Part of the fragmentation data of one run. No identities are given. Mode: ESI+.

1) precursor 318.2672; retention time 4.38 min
88.0767 / 216 | 91.0528 / 218 | 107.0680 / 164 | 115.0048 / 183 | 134.0829 / 342 | 163.0261 / 130 | 191.8780 / 107 | 205.9262 / 310 | 216.8880 / 118 | 232.9406 / 197 | 246.8810 / 201 | 251.9035 / 145 | 253.1207 / 187 | 256.2287 / 117 | 273.1448 / 126 | 273.1776 / 134 | 296.9134 / 176 | 296.9590 / 132 | 297.2829 / 202 | 300.1338 / 126 | 314.9240 / 187 | 318.2692 / 999

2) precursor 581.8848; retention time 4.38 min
103.0747 / 800 | 104.1209 / 228 | 117.0935 / 999 | 131.0711 / 312 | 147.1005 / 542 | 177.1118 / 817 | 191.1300 / 421 | 199.1268 / 171 | 218.0934 / 171 | 223.1535 / 251 | 234.0833 / 221 | 235.1590 / 273 | 297.1815 / 191 | 366.1891 / 188 | 391.3829 / 191 | 421.2436 / 169 | 446.1661 / 212 | 488.2625 / 206 | 566.8014 / 178 | 570.3362 / 227 | 579.3365 / 316 | 580.3422 / 596

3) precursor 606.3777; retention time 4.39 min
89.0615 / 197 | 89.0742 / 112 | 103.0761 / 999 | 104.0797 / 145 | 117.0913 / 204 | 133.0860 / 347 | 147.1008 / 774 | 161.1214 / 138 | 177.1125 / 341 | 192.1347 / 97 | 193.0846 / 139 | 195.1125 / 126 | 202.1219 / 201 | 205.1409 / 133 | 209.1397 / 115 | 219.1523 / 103 | 221.1433 / 128 | 233.0653 / 107 | 235.1579 / 95 | 421.2292 / 114 | 477.2826 / 109 | 581.3112 / 125

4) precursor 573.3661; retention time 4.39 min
90.0641 / 455 | 103.0762 / 999 | 117.0882 / 372 | 129.0963 / 483 | 133.0816 / 418 | 133.1256 / 488 | 173.1029 / 632 | 177.1197 / 716 | 183.0275 / 451 | 189.0321 / 390 | 193.1071 / 418 | 217.1237 / 511 | 256.1095 / 367 | 314.8096 / 507 | 355.2455 / 395 | 381.3376 / 390 | 459.3315 / 377 | 478.7552 / 534 | 515.4047 / 572 | 570.8524 / 395 | 571.3297 / 632 | 571.8555 / 915

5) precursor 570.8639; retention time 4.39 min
89.0638 / 248 | 103.0760 / 451 | 117.0943 / 420 | 133.0898 / 999 | 134.0893 / 420 | 147.0997 / 400 | 156.0823 / 265 | 173.0514 / 257 | 177.1101 / 517 | 179.0694 / 283 | 202.1200 / 300 | 223.1499 / 274 | 319.9337 / 283 | 371.2787 / 297 | 375.1710 / 305 | 384.7381 / 251 | 418.8368 / 271 | 454.3270 / 257 | 547.0482 / 257 | 567.6357 / 285 | 569.3084 / 308 | 570.8582 / 628

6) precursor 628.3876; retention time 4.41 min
103.0761 / 999 | 104.0795 / 172 | 117.0924 / 324 | 133.0863 / 305 | 147.1035 / 750 | 148.1098 / 96 | 161.1155 / 113 | 175.0953 / 87 | 177.1125 / 202 | 191.1276 / 116 | 222.1561 / 83 | 237.1517 / 83 | 246.1484 / 114 | 261.1540 / 80 | 266.1752 / 88 | 296.2012 / 93 | 301.7090 / 84 | 324.7048 / 87 | 453.3372 / 138 | 575.7863 / 112 | 597.1804 / 98 | 608.1778 / 84

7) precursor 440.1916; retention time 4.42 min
103.0763 / 95 | 133.0882 / 88 | 170.9953 / 58 | 175.1472 / 63 | 177.1146 / 55 | 186.9910 / 78 | 205.0036 / 119 | 208.9980 / 60 | 217.1589 / 76 | 218.1635 / 50 | 232.9969 / 253 | 251.0025 / 52 | 275.0044 / 76 | 293.0191 / 123 | 311.0236 / 77 | 349.0083 / 44 | 367.0201 / 113 | 407.3291 / 87 | 409.0263 / 81 | 431.1833 / 223 | 431.6859 / 110 | 440.1884 / 999

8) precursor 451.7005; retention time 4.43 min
186.9899 / 55 | 201.1633 / 49 | 204.9967 / 67 | 214.9856 / 119 | 232.9962 / 123 | 251.0084 / 58 | 293.0202 / 69 | 311.0313 / 105 | 349.0082 / 54 | 367.0192 / 67 | 391.0195 / 51 | 407.3335 / 52 | 408.3344 / 45 | 409.0298 / 99 | 431.1864 / 181 | 431.6839 / 69 | 435.3224 / 50 | 440.1874 / 999 | 440.6888 / 419 | 441.1948 / 252 | 441.6874 / 55 | 449.2721 / 60

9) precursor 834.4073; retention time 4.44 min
193.0849 / 118 | 335.0757 / 169 | 375.0496 / 149 | 421.0676 / 120 | 453.3347 / 999 | 454.3325 / 280 | 455.3437 / 145 | 472.3582 / 231 | 493.3195 / 135 | 494.7727 / 155 | 510.5602 / 130 | 615.2353 / 149 | 647.3746 / 125 | 656.7215 / 137 | 668.1238 / 126 | 669.3619 / 179 | 690.0654 / 120 | 738.9151 / 118 | 830.5190 / 289 | 831.2712 / 122 | 831.5250 / 132 | 832.5314 / 122

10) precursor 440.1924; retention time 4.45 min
103.0755 / 64 | 147.1032 / 86 | 191.1796 / 63 | 205.0026 / 59 | 206.1321 / 61 | 214.9812 / 136 | 220.9957 / 75 | 221.1527 / 122 | 231.0089 / 66 | 283.1658 / 70 | 293.0183 / 93 | 305.0168 / 104 | 311.0231 / 80 | 333.8557 / 78 | 349.0181 / 86 | 367.0147 / 60 | 418.2220 / 58 | 426.3744 / 58 | 427.0364 / 73 | 431.1749 / 151 | 431.2224 / 65 | 440.1893 / 999

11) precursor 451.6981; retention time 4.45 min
109.1010 / 203 | 133.0879 / 433 | 151.1116 / 207 | 189.0118 / 199 | 189.1580 / 176 | 191.1847 / 187 | 219.1077 / 228 | 221.1405 / 313 | 231.0139 / 181 | 241.1913 / 181 | 299.1657 / 172 | 311.0492 / 178 | 316.0170 / 185 | 335.0220 / 174 | 413.1674 / 257 | 431.6862 / 192 | 433.6952 / 176 | 435.3328 / 178 | 440.1877 / 678 | 440.6946 / 999 | 441.2021 / 253 | 449.2685 / 329

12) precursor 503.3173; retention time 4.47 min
89.0585 / 181 | 103.0753 / 999 | 117.0892 / 288 | 118.1124 / 65 | 133.0855 / 291 | 147.1036 / 516 | 160.0884 / 61 | 161.1199 / 127 | 173.1216 / 137 | 177.1143 / 316 | 179.1213 / 65 | 191.1276 / 58 | 223.1549 / 59 | 239.1281 / 81 | 246.1537 / 98 | 297.1892 / 92 | 315.8491 / 84 | 331.1713 / 90 | 338.8886 / 61 | 353.2238 / 62 | 399.2549 / 74 | 407.2851 / 57

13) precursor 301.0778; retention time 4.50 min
133.0894 / 86 | 164.1082 / 22 | 184.9359 / 149 | 193.0745 / 116 | 194.9475 / 140 | 195.1212 / 119 | 214.0870 / 15 | 243.0645 / 123 | 248.9357 / 79 | 250.8902 / 128 | 261.1426 / 70 | 265.1459 / 84 | 266.9495 / 196 | 281.8917 / 84 | 283.1757 / 106 | 299.0588 / 119 | 299.1789 / 104 | 301.0795 / 999

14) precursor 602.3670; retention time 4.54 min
89.0578 / 139 | 103.0756 / 999 | 117.0913 / 328 | 133.0857 / 358 | 147.1022 / 450 | 161.1156 / 134 | 177.1102 / 341 | 191.1255 / 106 | 199.0943 / 91 | 205.1487 / 131 | 221.1400 / 89 | 224.1339 / 84 | 235.1531 / 93 | 252.1765 / 102 | 267.1855 / 102 | 327.2029 / 99 | 377.2195 / 90 | 465.0659 / 94 | 597.1566 / 90 | 599.3473 / 345 | 599.8770 / 729 | 600.3764 / 544

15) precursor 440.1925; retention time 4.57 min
103.0733 / 555 | 111.0700 / 277 | 123.0744 / 237 | 133.0875 / 529 | 143.0966 / 270 | 159.0024 / 240 | 174.0713 / 294 | 177.1641 / 240 | 189.1630 / 491 | 214.9896 / 425 | 222.1151 / 289 | 251.0079 / 355 | 254.9749 / 226 | 261.0226 / 277 | 293.0334 / 251 | 311.0305 / 301 | 349.0371 / 249 | 367.0228 / 322 | 375.3166 / 233 | 431.1854 / 649 | 432.1939 / 331 | 440.1889 / 999

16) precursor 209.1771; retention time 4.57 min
85.1006 / 285 | 108.0529 / 147 | 110.1136 / 55 | 114.1052 / 115 | 126.0929 / 124 | 144.0992 / 441 | 146.1164 / 455 | 154.0813 / 118 | 158.0925 / 83 | 186.9360 / 135 | 189.1221 / 97 | 190.1064 / 999 | 190.1337 / 121 | 191.1088 / 149 | 198.8878 / 47 | 203.0593 / 149 | 203.1525 / 88

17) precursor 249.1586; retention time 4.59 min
114.1034 / 193 | 190.1076 / 44 | 207.0194 / 144 | 221.9249 / 405 | 230.9862 / 108 | 249.1549 / 999

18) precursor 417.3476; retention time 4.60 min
158.0880 / 92 | 181.0470 / 90 | 195.1190 / 65 | 202.1080 / 90 | 290.8907 / 88 | 298.8472 / 80 | 301.1420 / 83 | 312.2889 / 68 | 320.1897 / 66 | 323.2627 / 69 | 358.2933 / 134 | 359.1972 / 72 | 359.2975 / 95 | 372.0468 / 94 | 373.9065 / 101 | 382.8292 / 92 | 386.8948 / 108 | 387.8841 / 66 | 401.2191 / 79 | 402.8766 / 93 | 415.6986 / 157 | 417.3416 / 999

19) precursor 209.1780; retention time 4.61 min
85.1095 / 900 | 95.0823 / 692 | 144.1014 / 237 | 145.0171 / 880 | 147.0822 / 999 | 149.0658 / 752 | 163.1448 / 514 | 203.0563 / 445 | 203.1510 / 732

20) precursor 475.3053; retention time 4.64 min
89.0613 / 132 | 103.0758 / 999 | 117.0908 / 400 | 129.0921 / 67 | 133.0861 / 229 | 134.0866 / 72 | 147.1019 / 243 | 148.1059 / 65 | 161.1186 / 315 | 165.0985 / 74 | 180.1071 / 87 | 187.1127 / 69 | 191.1277 / 123 | 199.0906 / 69 | 207.0545 / 107 | 217.1296 / 75 | 224.1341 / 65 | 249.1704 / 88 | 253.1577 / 100 | 297.1791 / 69 | 312.1999 / 66 | 355.2311 / 71

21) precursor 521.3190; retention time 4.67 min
89.0595 / 31 | 99.0794 / 23 | 103.0764 / 150 | 117.0910 / 38 | 133.0843 / 46 | 147.1048 / 72 | 161.1212 / 23 | 177.1198 / 31 | 191.1320 / 27 | 199.0957 / 32 | 202.1219 / 24 | 205.1465 / 23 | 271.1510 / 26 | 315.1695 / 22 | 403.2287 / 22 | 498.4959 / 23 | 507.4952 / 57 | 508.0028 / 32 | 518.3021 / 60 | 518.8300 / 54 | 519.3509 / 20 | 521.3115 / 999

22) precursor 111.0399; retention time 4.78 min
87.0012 / 383 | 88.0241 / 999 | 92.0622 / 51 | 96.0091 / 336 | 99.0155 / 731 | 100.0319 / 438

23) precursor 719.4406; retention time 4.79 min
117.1038 / 428 | 131.1069 / 500 | 233.0700 / 457 | 260.9369 / 445 | 354.1312 / 453 | 396.4597 / 398 | 416.9530 / 407 | 440.3633 / 436 | 451.3774 / 534 | 467.1639 / 436 | 472.7587 / 487 | 486.2567 / 407 | 509.7946 / 419 | 544.7571 / 529 | 562.1818 / 402 | 574.8118 / 445 | 604.3480 / 504 | 632.3912 / 605 | 652.0084 / 432 | 699.3994 / 432 | 716.9501 / 597 | 717.4559 / 999

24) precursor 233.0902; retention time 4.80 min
121.0649 / 581 | 137.0602 / 999 | 145.0111 / 467 | 147.0773 / 982 | 148.0520 / 786 | 152.1019 / 737 | 162.0709 / 508 | 163.0720 / 794 | 164.0247 / 975 | 166.1413 / 156 | 171.0763 / 655 | 174.0609 / 418 | 181.0333 / 811 | 184.9374 / 982 | 191.9378 / 369 | 202.9414 / 139 | 210.0790 / 811 | 216.0035 / 540 | 223.0509 / 352

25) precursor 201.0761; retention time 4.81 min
178.9726 / 80 | 182.9790 / 93 | 185.1500 / 60 | 201.0745 / 999

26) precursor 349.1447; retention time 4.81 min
173.1285 / 409 | 228.0323 / 386 | 251.0782 / 514 | 252.0392 / 368 | 256.0537 / 450 | 262.9267 / 894 | 275.9105 / 479 | 281.0968 / 643 | 290.1788 / 497 | 290.9649 / 579 | 308.9043 / 386 | 311.9430 / 537 | 313.2272 / 356 | 315.8410 / 327 | 321.0986 / 321 | 324.8820 / 403 | 324.9046 / 485 | 329.1957 / 327 | 330.8798 / 398 | 331.3914 / 473 | 347.1691 / 421 | 349.1405 / 999

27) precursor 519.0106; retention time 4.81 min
103.0772 / 628 | 117.0878 / 411 | 133.0850 / 552 | 144.0715 / 354 | 162.1037 / 455 | 199.0925 / 508 | 222.0742 / 447 | 245.1393 / 423 | 301.1242 / 451 | 357.2321 / 399 | 368.8815 / 415 | 383.3071 / 435 | 384.1946 / 383 | 417.7406 / 475 | 453.0177 / 391 | 476.3118 / 427 | 489.3032 / 395 | 498.4883 / 644 | 507.1084 / 427 | 507.4945 / 999 | 516.5107 / 350 | 516.9639 / 681

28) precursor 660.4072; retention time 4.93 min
89.0616 / 48 | 103.0765 / 167 | 117.0919 / 55 | 131.1056 / 24 | 133.0869 / 96 | 147.1022 / 99 | 161.1165 / 61 | 165.1084 / 31 | 174.0978 / 29 | 177.1124 / 50 | 235.1495 / 24 | 257.1351 / 27 | 267.1908 / 30 | 315.8542 / 28 | 327.1999 / 35 | 343.2268 / 36 | 491.2852 / 25 | 579.3411 / 33 | 594.8701 / 32 | 657.9088 / 146 | 658.4255 / 203 | 660.3978 / 999

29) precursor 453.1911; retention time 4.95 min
103.0762 / 246 | 121.0366 / 127 | 123.1167 / 127 | 133.0895 / 159 | 145.0705 / 168 | 161.0639 / 120 | 189.1748 / 125 | 205.1459 / 128 | 212.9185 / 162 | 224.1127 / 157 | 291.1666 / 127 | 321.0821 / 146 | 342.8907 / 150 | 363.8175 / 142 | 388.8932 / 134 | 394.0294 / 188 | 403.4207 / 156 | 444.1343 / 120 | 447.1666 / 124 | 450.9594 / 136 | 451.3678 / 142 | 453.1883 / 999

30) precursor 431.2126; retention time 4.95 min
89.0668 / 134 | 102.0681 / 213 | 117.0893 / 128 | 133.0665 / 999 | 143.0043 / 194 | 231.9043 / 205 | 254.0200 / 126 | 270.9697 / 170 | 297.1388 / 720 | 300.8991 / 141 | 316.8587 / 145 | 329.1914 / 199 | 346.1403 / 174 | 351.8626 / 137 | 378.9344 / 168 | 382.1396 / 232 | 382.2044 / 242 | 392.2116 / 159 | 399.1620 / 128 | 404.8993 / 256 | 415.4854 / 132 | 428.7417 / 132

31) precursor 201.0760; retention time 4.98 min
156.1772 / 141 | 160.9704 / 51 | 168.0867 / 123 | 182.9765 / 252 | 184.9628 / 97 | 194.9927 / 159 | 201.0727 / 999

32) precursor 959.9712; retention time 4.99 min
177.0579 / 104 | 245.1030 / 90 | 325.3156 / 122 | 410.2425 / 108 | 429.1510 / 73 | 463.2643 / 72 | 513.5703 / 108 | 551.6019 / 93 | 609.1903 / 69 | 626.2280 / 109 | 630.2036 / 69 | 661.3761 / 118 | 717.6793 / 101 | 738.6613 / 90 | 789.4418 / 73 | 800.9258 / 255 | 828.0205 / 146 | 894.5818 / 108 | 901.9860 / 62 | 907.6159 / 79 | 958.3713 / 60 | 959.9648 / 999

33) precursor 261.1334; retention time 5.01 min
218.1053 / 56 | 243.2642 / 25 | 244.8655 / 37 | 245.1463 / 25 | 250.9789 / 50 | 261.1302 / 999

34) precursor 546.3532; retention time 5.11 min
85.0636 / 160 | 87.0462 / 245 | 101.0594 / 465 | 103.0761 / 999 | 117.0917 / 768 | 131.0726 / 191 | 131.1054 / 172 | 133.0880 / 475 | 134.0864 / 130 | 147.1026 / 617 | 175.1296 / 297 | 177.1131 / 337 | 191.1316 / 346 | 221.1398 / 224 | 235.1544 / 246 | 279.1764 / 136 | 331.1598 / 191 | 362.8372 / 150 | 401.2733 / 138 | 435.2534 / 156 | 513.3107 / 153 | 544.3292 / 177

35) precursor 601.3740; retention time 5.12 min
89.0610 / 33 | 102.0733 / 36 | 103.0738 / 59 | 117.0912 / 70 | 123.0805 / 24 | 131.1096 / 31 | 133.0829 / 48 | 147.1031 / 82 | 161.1146 / 68 | 177.1139 / 31 | 191.1282 / 38 | 209.1197 / 47 | 275.1624 / 29 | 363.2044 / 27 | 379.8660 / 27 | 433.2589 / 38 | 549.2817 / 25 | 574.5695 / 38 | 598.3593 / 112 | 598.8856 / 138 | 599.3815 / 124 | 601.3677 / 999

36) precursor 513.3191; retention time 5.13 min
103.0745 / 123 | 117.0909 / 134 | 122.0880 / 49 | 131.1061 / 51 | 133.0825 / 69 | 143.1087 / 51 | 147.1095 / 45 | 210.1227 / 46 | 251.1856 / 44 | 275.1473 / 59 | 291.1410 / 48 | 307.8343 / 49 | 318.6966 / 48 | 437.3632 / 44 | 462.2805 / 47 | 498.4859 / 42 | 505.8120 / 46 | 507.5108 / 48 | 510.3008 / 61 | 510.7974 / 85 | 511.3146 / 67 | 513.3179 / 999

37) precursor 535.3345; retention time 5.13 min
89.0584 / 39 | 103.0743 / 155 | 117.0926 / 135 | 131.1074 / 76 | 147.1014 / 123 | 148.1252 / 43 | 161.1185 / 39 | 175.1352 / 86 | 177.1177 / 67 | 218.1407 / 50 | 223.1514 / 45 | 224.1322 / 51 | 323.1230 / 44 | 389.2151 / 39 | 526.9901 / 74 | 527.2641 / 39 | 532.3218 / 77 | 532.3915 / 40 | 532.8256 / 151 | 533.2165 / 198 | 533.3206 / 42 | 535.3268 / 999

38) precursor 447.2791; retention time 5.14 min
81.0376 / 134 | 88.0477 / 111 | 89.0595 / 210 | 103.0781 / 208 | 104.0840 / 116 | 117.0925 / 436 | 117.1160 / 108 | 132.1079 / 138 | 133.0845 / 121 | 155.0368 / 109 | 173.0965 / 130 | 240.0711 / 119 | 243.2529 / 150 | 245.9098 / 124 | 274.8409 / 126 | 282.1773 / 122 | 381.1400 / 139 | 413.0150 / 107 | 419.9883 / 122 | 444.7747 / 224 | 445.7629 / 188 | 447.2739 / 999

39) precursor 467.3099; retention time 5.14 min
103.0786 / 999 | 117.0895 / 567 | 131.1115 / 281 | 133.0845 / 429 | 147.1013 / 751 | 151.0393 / 286 | 161.1173 / 549 | 175.1379 / 424 | 179.1167 / 363 | 187.1115 / 521 | 187.1351 / 317 | 193.1136 / 296 | 209.1267 / 268 | 220.1469 / 263 | 235.1605 / 296 | 257.1345 / 370 | 327.1989 / 317 | 340.2082 / 332 | 410.8847 / 281 | 428.8561 / 445 | 448.8779 / 296 | 465.2691 / 769

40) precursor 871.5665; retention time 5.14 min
103.0730 / 28 | 247.1378 / 22 | 278.0051 / 18 | 493.2654 / 28 | 502.3350 / 24 | 537.7355 / 29 | 546.7623 / 28 | 559.2209 / 19 | 578.5871 / 20 | 581.2169 / 19 | 600.7755 / 20 | 609.1849 / 28 | 641.6932 / 18 | 682.7953 / 26 | 683.2116 / 19 | 759.6299 / 17 | 760.4017 / 20 | 826.8339 / 27 | 867.5999 / 24 | 868.6086 / 45 | 869.5353 / 23 | 871.5611 / 999

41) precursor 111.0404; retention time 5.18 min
74.9782 / 699 | 87.0052 / 853 | 88.0222 / 999 | 99.0131 / 763

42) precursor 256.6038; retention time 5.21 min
119.0878 / 385 | 124.0377 / 331 | 124.9937 / 285 | 135.0821 / 663 | 141.0378 / 214 | 158.9975 / 197 | 169.0266 / 190 | 169.0508 / 673 | 178.0602 / 400 | 199.0554 / 236 | 199.9268 / 214 | 211.0636 / 168 | 233.0001 / 156 | 236.0865 / 592 | 237.1049 / 244 | 237.2140 / 158 | 239.1481 / 512 | 245.0927 / 999 | 248.9629 / 258 | 251.0603 / 183 | 254.1078 / 443 | 255.0830 / 163

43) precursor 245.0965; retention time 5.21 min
99.9966 / 212 | 101.0152 / 335 | 135.0849 / 290 | 138.0350 / 556 | 140.9829 / 413 | 141.0420 / 463 | 155.0101 / 713 | 156.0456 / 507 | 178.0621 / 290 | 181.0694 / 546 | 195.0128 / 335 | 214.0755 / 832 | 214.1489 / 999 | 236.0894 / 261

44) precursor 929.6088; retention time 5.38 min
95.0888 / 27 | 129.0937 / 27 | 161.1206 / 25 | 273.1073 / 35 | 287.1746 / 23 | 379.1705 / 22 | 391.8268 / 25 | 392.0783 / 21 | 515.7886 / 21 | 537.7891 / 31 | 568.2393 / 23 | 610.1989 / 45 | 616.7059 / 25 | 721.2244 / 26 | 732.7579 / 23 | 792.0203 / 35 | 794.9636 / 25 | 814.6744 / 21 | 925.6481 / 34 | 926.6437 / 25 | 926.8249 / 21 | 929.5983 / 999

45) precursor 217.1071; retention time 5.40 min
86.0001 / 15 | 105.0358 / 355 | 154.9012 / 98 | 178.9899 / 49 | 179.0113 / 37 | 180.0004 / 27 | 195.0454 / 174 | 197.0125 / 45 | 204.0520 / 320 | 215.0247 / 140 | 215.0621 / 38 | 217.1055 / 999

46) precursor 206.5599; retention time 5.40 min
105.0335 / 999 | 149.0684 / 180 | 160.9916 / 224 | 170.9597 / 148 | 179.0150 / 215 | 204.0541 / 245

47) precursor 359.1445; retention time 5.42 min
136.9246 / 137 | 154.9326 / 72 | 163.0729 / 33 | 172.9392 / 33 | 190.9509 / 70 | 191.0027 / 39 | 193.9496 / 45 | 208.9660 / 115 | 244.1688 / 34 | 264.9220 / 58 | 277.1712 / 35 | 287.8550 / 48 | 291.1666 / 40 | 323.1243 / 188 | 323.1543 / 37 | 325.1115 / 36 | 341.1275 / 683 | 342.1382 / 82 | 342.2457 / 35 | 343.1288 / 92 | 349.3017 / 40 | 359.1414 / 999

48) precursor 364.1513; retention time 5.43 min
126.0540 / 140 | 136.9261 / 196 | 138.9371 / 159 | 158.9222 / 194 | 173.0830 / 130 | 190.9505 / 217 | 192.8756 / 133 | 210.9577 / 119 | 214.9861 / 149 | 221.9255 / 206 | 274.0441 / 187 | 290.8661 / 170 | 305.1077 / 126 | 308.8626 / 117 | 323.1180 / 240 | 341.1337 / 682 | 343.1287 / 159 | 347.8389 / 136 | 359.0606 / 136 | 359.1423 / 999 | 359.1948 / 213 | 360.1491 / 220

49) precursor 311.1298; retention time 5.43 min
83.0799 / 53 | 85.1041 / 55 | 142.9408 / 201 | 268.7712 / 11 | 274.8793 / 49 | 277.2132 / 60 | 285.0865 / 9 | 292.9076 / 49 | 293.1525 / 45 | 293.2018 / 40 | 307.8306 / 24 | 307.9168 / 11 | 309.2017 / 46 | 311.1265 / 999

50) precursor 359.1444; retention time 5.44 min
134.1116 / 35 | 136.9214 / 36 | 154.9310 / 74 | 156.9286 / 32 | 172.9419 / 116 | 190.9544 / 272 | 208.9648 / 76 | 231.1463 / 33 | 243.0927 / 34 | 248.9503 / 40 | 249.9317 / 48 | 284.1942 / 34 | 305.1076 / 76 | 305.1913 / 47 | 320.0011 / 35 | 323.1158 / 120 | 341.1309 / 999 | 342.1362 / 159 | 343.1403 / 57 | 344.1865 / 33 | 344.8753 / 72 | 359.1408 / 978

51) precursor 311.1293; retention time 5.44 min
129.0550 / 171 | 137.0052 / 114 | 142.9377 / 449 | 163.1624 / 212 | 199.1608 / 127 | 210.8503 / 139 | 258.8677 / 116 | 268.2625 / 159 | 305.9403 / 104 | 309.1227 / 99 | 311.1265 / 999

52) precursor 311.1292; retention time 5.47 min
95.0480 / 88 | 95.0849 / 89 | 142.9424 / 114 | 160.9428 / 22 | 181.0977 / 35 | 195.9234 / 69 | 207.1038 / 61 | 224.0928 / 67 | 233.0301 / 71 | 253.2897 / 64 | 268.2639 / 70 | 271.2378 / 61 | 279.0508 / 17 | 294.9071 / 44 | 300.9111 / 69 | 309.1661 / 55 | 309.2155 / 50 | 311.1275 / 999

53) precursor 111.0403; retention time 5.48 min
79.0169 / 820 | 88.0233 / 999 | 97.0259 / 667 | 97.9926 / 145 | 99.0179 / 181 | 99.8871 / 35

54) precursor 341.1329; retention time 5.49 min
85.1029 / 177 | 136.9214 / 325 | 137.9218 / 145 | 154.9261 / 273 | 172.9419 / 519 | 190.9516 / 999 | 206.1167 / 120 | 208.9757 / 347 | 213.9713 / 199 | 240.0577 / 221 | 240.2387 / 240 | 254.8812 / 404 | 255.7689 / 120 | 257.1229 / 142 | 268.8849 / 172 | 303.8808 / 232 | 318.8992 / 186 | 335.2020 / 55 | 339.0922 / 76 | 339.2584 / 55

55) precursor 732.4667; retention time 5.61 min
103.0747 / 56 | 133.0884 / 39 | 145.1143 / 33 | 161.1177 / 110 | 175.1310 / 44 | 229.1579 / 32 | 276.1555 / 35 | 307.2184 / 36 | 330.1986 / 35 | 401.2247 / 39 | 493.3082 / 42 | 549.7943 / 31 | 552.6469 / 46 | 593.3571 / 37 | 655.4100 / 46 | 707.1708 / 36 | 708.3529 / 46 | 711.4543 / 34 | 729.4496 / 71 | 729.9775 / 196 | 730.4758 / 170 | 732.4564 / 999

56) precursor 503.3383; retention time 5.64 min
103.0735 / 462 | 117.0925 / 897 | 129.0899 / 381 | 131.1071 / 999 | 132.0999 / 350 | 177.1112 / 347 | 180.1102 / 384 | 187.1345 / 401 | 192.1312 / 673 | 205.1468 / 540 | 221.1604 / 350 | 230.1311 / 384 | 249.1673 / 330 | 266.8518 / 384 | 291.1115 / 391 | 303.2232 / 384 | 307.1816 / 353 | 340.8934 / 343 | 354.8343 / 330 | 455.8482 / 343 | 481.1917 / 384 | 490.0438 / 384

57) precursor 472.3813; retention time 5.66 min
103.0752 / 156 | 117.0924 / 49 | 133.0826 / 71 | 163.1203 / 68 | 166.0950 / 54 | 177.1130 / 88 | 182.1253 / 55 | 197.1385 / 59 | 221.1363 / 56 | 260.0834 / 76 | 263.8864 / 79 | 266.1792 / 50 | 307.1455 / 51 | 329.8824 / 50 | 334.1542 / 51 | 343.8405 / 62 | 366.8603 / 56 | 381.2451 / 56 | 434.4447 / 60 | 454.3654 / 155 | 468.0456 / 57 | 472.3785 / 999

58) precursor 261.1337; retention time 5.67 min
137.0754 / 34 | 226.0381 / 47 | 240.1252 / 67 | 259.2861 / 52 | 261.1317 / 999

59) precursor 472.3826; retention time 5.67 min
117.0731 / 528 | 118.0967 / 410 | 133.0834 / 443 | 161.1176 / 435 | 182.1477 / 508 | 193.0536 / 398 | 196.1348 / 597 | 215.1397 / 341 | 221.1407 / 341 | 239.1603 / 504 | 240.1579 / 999 | 249.1686 / 341 | 277.1958 / 471 | 288.2629 / 333 | 306.9705 / 406 | 342.8582 / 378 | 391.0970 / 406 | 444.2241 / 390 | 460.3261 / 406 | 464.5227 / 382 | 469.2543 / 402 | 470.2543 / 341

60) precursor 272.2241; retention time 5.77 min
90.0533 / 999 | 173.0501 / 348 | 183.1699 / 413 | 207.9064 / 483 | 249.0011 / 233 | 253.0330 / 472 | 255.1101 / 418

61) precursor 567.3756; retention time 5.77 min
103.0760 / 999 | 117.0905 / 911 | 129.0905 / 229 | 131.1060 / 304 | 161.1129 / 451 | 171.0619 / 208 | 191.1252 / 611 | 237.1780 / 243 | 249.1637 / 262 | 281.1828 / 214 | 306.8582 / 214 | 318.1964 / 243 | 318.6980 / 277 | 325.2206 / 300 | 398.3648 / 252 | 415.6864 / 248 | 473.6905 / 250 | 542.5861 / 220 | 545.0542 / 258 | 552.2720 / 304 | 564.5403 / 254 | 565.6605 / 248

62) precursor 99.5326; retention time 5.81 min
79.0180 / 999 | 88.0224 / 408

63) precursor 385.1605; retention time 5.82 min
151.0452 / 77 | 225.1510 / 251 | 227.0070 / 73 | 243.1660 / 67 | 259.1653 / 144 | 260.9144 / 81 | 261.1768 / 103 | 269.1785 / 178 | 277.1656 / 72 | 287.1913 / 478 | 288.1875 / 78 | 289.1834 / 63 | 305.2009 / 75 | 336.8831 / 65 | 339.2605 / 61 | 367.1446 / 770 | 368.1449 / 77 | 368.9975 / 64 | 369.1378 / 101 | 375.2881 / 67 | 377.0765 / 84 | 385.1573 / 999

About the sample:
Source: Homo sapiens
Mass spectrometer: maXis
Method: C18 reverse phase, ESI positive, maXis
Extract: ethanol-water 1:1
Clinical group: healthy
Material: facial skin swab
Data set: Shiseido skin samples
Accession: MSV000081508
